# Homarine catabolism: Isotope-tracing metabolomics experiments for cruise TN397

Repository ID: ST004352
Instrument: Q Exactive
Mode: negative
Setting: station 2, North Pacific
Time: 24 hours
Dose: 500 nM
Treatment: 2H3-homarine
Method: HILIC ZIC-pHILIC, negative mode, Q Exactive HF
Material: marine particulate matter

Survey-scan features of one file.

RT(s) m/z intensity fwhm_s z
268 120.056 1.3e6 27 -
270 164.071 8.6e5 20 1
271 145.051 1.3e6 44 -
272 106.040 2.4e7 69 1
272 91.029 2.8e6 16 -
272 132.056 1.7e6 38 1
272 120.056 1.3e6 20 -
272 105.045 1.1e6 25 -
272 81.045 1.1e6 41 -
272 133.051 9.4e5 46 1
272 130.040 8.9e5 69 -
272 123.055 8.0e5 57 -
272 118.040 7.6e5 60 1
273 76.987 7.2e5 4 -
278 61.987 5.4e6 17 -
278 61.017 8.4e5 9 -
279 135.944 1.4e6 25 -
287 91.029 2.7e6 4 -
287 134.046 6.7e5 5 -
291 61.987 5.6e6 9 -
295 91.029 2.6e6 9 -
297 61.017 7.6e5 5 -
300 61.987 4.6e6 5 -
300 61.017 1.1e6 7 -
300 80.964 1.0e6 21 -
304 94.979 1.3e7 298 -
304 111.055 8.0e5 11 -
305 109.040 2.9e6 59 -
305 91.029 2.7e6 10 1
305 107.043 1.3e6 20 1
305 68.013 1.1e6 11 -
305 121.051 1.0e6 25 -
305 136.051 8.2e5 58 1
305 147.067 7.6e5 11 1
305 124.051 7.6e5 35 -
305 163.062 7.4e5 12 -
305 148.051 7.1e5 19 1
305 66.009 6.7e5 10 -
311 61.987 4.7e6 9 -
311 134.046 3.2e6 27 1
